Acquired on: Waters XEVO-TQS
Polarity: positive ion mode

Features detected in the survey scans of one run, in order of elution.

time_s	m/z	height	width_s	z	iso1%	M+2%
360	147.001	9.3e6	77	-	-	-
360	147.065	9.3e6	73	-	-	-
360	360.358	9.1e6	31	-	-	-
360	360.294	8.6e6	31	-	-	-
360	145.336	8.5e6	53	-	-	-
360	146.745	8.4e6	65	-	-	-
360	217.185	6.3e6	55	-	-	-
360	146.425	5.8e6	39	-	-	-
360	278.465	5.7e6	16	-	-	-
360	145.400	5.4e6	37	-	-	-
360	217.313	5.2e6	35	-	-	-
360	216.865	4.9e6	33	-	-	-
360	363.176	4.0e6	29	-	-	-
360	235.627	3.4e6	24	-	-	-
362	320.853	7.9e6	18	-	-	-
362	147.258	6.9e6	61	-	-	-
362	251.955	5.8e6	22	-	-	-
362	253.620	4.1e6	14	-	-	-
362	336.924	4.0e6	12	-	-	-
362	117.736	3.7e6	8	-	-	-
364	343.071	2.0e7	14	-	-	-
364	342.943	1.9e7	14	-	-	-
364	343.135	1.9e7	14	-	-	-
364	343.007	1.8e7	14	-	-	-
364	343.199	1.8e7	14	-	-	-
364	342.751	1.7e7	14	-	-	-
364	342.815	1.7e7	14	-	-	-
364	343.327	1.6e7	12	-	-	-
364	343.263	1.6e7	14	-	-	-
364	342.879	1.5e7	14	-	-	-
364	343.391	1.3e7	14	-	-	-
364	280.386	9.8e6	88	-	-	-
364	343.455	9.5e6	14	-	-	-
364	280.065	9.4e6	112	-	-	-
364	343.519	8.7e6	12	-	-	-
364	343.967	6.9e6	10	-	-	-
364	252.083	6.5e6	31	-	-	-
364	251.507	5.4e6	16	-	-	-
364	252.019	5.1e6	29	-	-	-
364	344.479	5.1e6	10	-	-	-
364	252.276	4.1e6	20	-	-	-
364	117.671	3.9e6	20	-	-	-
364	254.004	3.1e6	20	-	-	-
366	99.996	1.6e7	106	-	-	-
366	99.804	1.5e7	69	-	-	-
366	361.319	1.5e7	27	-	-	-
366	359.910	1.3e7	20	-	-	-
366	321.173	1.3e7	18	-	-	-
366	359.654	1.1e7	27	-	-	-
366	361.383	1.1e7	24	-	-	-
366	360.166	1.0e7	24	-	-	-
366	146.617	1.0e7	59	-	-	-
366	359.974	9.9e6	31	-	-	-
366	342.559	9.0e6	12	-	-	-
366	361.447	8.9e6	31	-	-	-
366	361.767	8.4e6	27	-	-	-
366	361.575	8.1e6	22	-	-	-
366	280.322	7.5e6	118	-	-	-
366	320.789	7.1e6	18	-	-	-
366	362.279	6.9e6	27	-	-	-
366	320.725	6.8e6	18	-	-	-
366	251.891	6.2e6	33	-	-	-
366	251.763	5.5e6	31	-	-	-
366	362.856	5.4e6	27	-	-	-
366	252.212	5.1e6	22	-	-	-
366	251.635	4.5e6	27	-	-	-
366	362.663	4.4e6	22	-	-	-
368	359.398	1.8e7	22	-	-	-
368	342.687	1.7e7	12	-	-	-
368	342.623	1.5e7	12	-	-	-
368	359.846	1.3e7	20	-	-	-
368	359.526	1.2e7	24	-	-	-
368	360.038	1.1e7	27	-	-	-
368	359.718	1.0e7	27	-	-	-
368	279.873	8.7e6	88	-	-	-
368	361.895	8.6e6	22	-	-	-
368	361.959	7.2e6	37	-	-	-
368	74.315	6.9e6	77	-	-	-
368	362.215	6.6e6	22	-	-	-
368	252.147	5.9e6	22	-	-	-
368	362.599	5.8e6	27	-	-	-
368	217.249	5.0e6	65	-	-	-
368	362.919	4.5e6	29	-	-	-
370	359.462	1.4e7	24	-	-	-
370	359.590	1.1e7	29	-	-	-
370	360.102	1.0e7	24	-	-	-
370	359.782	1.0e7	24	-	-	-
370	361.511	9.8e6	22	-	-	-
370	280.129	9.5e6	102	-	-	-
370	344.736	7.1e6	12	-	-	-
370	56.063	6.4e6	55	-	-	-
370	361.639	6.2e6	20	-	-	-
372	116.006	7.3e7	12	-	-	-
372	115.942	7.1e7	6	-	-	-
372	116.199	6.8e7	6	-	-	-
372	116.135	6.8e7	12	-	-	-
372	116.263	6.6e7	12	-	-	-
372	115.878	6.3e7	6	-	-	-
372	116.070	6.2e7	12	-	-	-
372	115.814	5.7e7	6	-	-	-
